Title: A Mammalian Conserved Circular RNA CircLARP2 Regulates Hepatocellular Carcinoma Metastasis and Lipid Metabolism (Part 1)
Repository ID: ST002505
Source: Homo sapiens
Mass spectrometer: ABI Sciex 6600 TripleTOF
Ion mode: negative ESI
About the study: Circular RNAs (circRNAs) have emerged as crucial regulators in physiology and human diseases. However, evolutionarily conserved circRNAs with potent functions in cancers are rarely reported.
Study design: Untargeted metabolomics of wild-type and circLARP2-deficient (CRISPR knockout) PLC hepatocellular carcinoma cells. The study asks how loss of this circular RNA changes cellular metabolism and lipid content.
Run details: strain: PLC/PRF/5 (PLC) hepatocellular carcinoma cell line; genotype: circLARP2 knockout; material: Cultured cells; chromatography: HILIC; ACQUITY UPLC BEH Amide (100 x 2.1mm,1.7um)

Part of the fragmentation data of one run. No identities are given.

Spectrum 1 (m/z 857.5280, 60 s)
masses = [61.9920, 80.9165, 129.0543, 163.8916, 353.0562, 716.4812, 716.5189, 716.5602, 717.5197, 761.4570, 772.4852, 775.5383, 812.4731, 812.5172]
heights = [14, 29, 43, 14, 14, 29, 100, 14, 14, 14, 14, 14, 14, 29]

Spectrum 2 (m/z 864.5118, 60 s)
masses = [78.9193, 80.9140, 281.2487, 327.2340, 353.0404, 375.0298, 746.5139, 762.5004, 768.5146, 768.5575, 770.5650, 771.5443, 771.5677, 790.5031, 790.5386, 790.5623, 857.4772, 857.5389, 857.6130, 858.5061, 858.5679, 858.6091, 864.5110]
heights = [12, 6, 12, 6, 6, 6, 6, 6, 6, 12, 100, 6, 6, 12, 30, 18, 6, 12, 6, 6, 12, 6, 30]

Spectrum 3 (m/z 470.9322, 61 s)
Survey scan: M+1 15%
masses = [353.0511, 354.0525, 390.9981]
heights = [100, 9, 8]

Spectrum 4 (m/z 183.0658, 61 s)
masses = [78.9181, 80.9153, 109.0153, 139.0780]
heights = [100, 99, 5, 27]

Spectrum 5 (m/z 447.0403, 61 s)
masses = [78.9219, 80.9153, 129.0512, 139.0746, 165.0865, 169.0914, 180.8212, 182.8182, 220.1493, 221.1491, 222.1532, 223.1638, 236.0979, 236.1087, 237.0943, 238.1015, 255.1027, 287.1375, 295.1476, 295.1766, 344.0690, 358.9873, 371.0595, 388.0446, 429.3022]
heights = [45, 100, 8, 25, 8, 8, 8, 8, 8, 8, 17, 8, 17, 8, 8, 8, 8, 25, 8, 8, 8, 8, 8, 8, 17]

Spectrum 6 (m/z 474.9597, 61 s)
masses = [80.9166, 182.8220, 353.0459, 354.0551, 355.0446, 371.0270, 371.0595, 372.0508, 373.0516, 474.9621]
heights = [7, 7, 23, 10, 21, 13, 100, 7, 10, 23]

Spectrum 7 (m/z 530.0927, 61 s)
masses = [78.9169, 184.8223, 205.1103, 241.0724, 305.2385, 353.0511, 355.0500, 371.0487, 375.0381, 378.0183, 392.9984, 457.0543, 457.0784, 486.1030, 487.0980, 487.1166]
heights = [20, 20, 20, 20, 20, 40, 40, 60, 40, 20, 20, 20, 40, 100, 20, 20]

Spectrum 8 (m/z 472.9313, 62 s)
masses = [353.0428, 354.0468, 355.0548, 371.0564, 390.9976]
heights = [100, 7, 4, 24, 6]

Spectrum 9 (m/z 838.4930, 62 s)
masses = [78.9193, 80.9190, 255.2281, 281.2438, 353.0507, 371.0591, 473.2879, 742.4916, 742.5337, 743.5180, 743.5333, 744.4839, 744.5491, 745.5386, 764.5034, 838.4992]
heights = [14, 4, 6, 15, 12, 4, 4, 4, 28, 4, 6, 4, 100, 9, 4, 24]

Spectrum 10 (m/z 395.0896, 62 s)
masses = [59.0150, 61.9887, 78.9230, 79.9550, 80.9140, 80.9216, 96.9581, 129.0526, 152.9909, 200.7824, 220.1511, 221.1446, 225.1579, 236.1041, 241.0634, 243.0922, 275.1573, 277.0135, 293.1759, 314.9746, 315.2091, 322.0438, 352.0350]
heights = [80, 80, 100, 20, 40, 20, 40, 40, 20, 20, 20, 20, 20, 60, 20, 20, 20, 40, 20, 20, 20, 20, 20]

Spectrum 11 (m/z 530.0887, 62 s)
masses = [44.9965, 78.9168, 80.9127, 184.8297, 236.1041, 353.0428, 353.0560, 373.8576, 375.0377, 376.0425, 392.0096, 395.2072, 457.0718, 486.0931, 487.0385, 487.0881]
heights = [33, 33, 33, 67, 33, 33, 33, 33, 33, 33, 33, 33, 100, 100, 33, 33]

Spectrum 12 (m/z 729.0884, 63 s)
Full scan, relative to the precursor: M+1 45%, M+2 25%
masses = [353.0428, 354.0521, 375.0268, 729.0829]
heights = [100, 7, 11, 62]
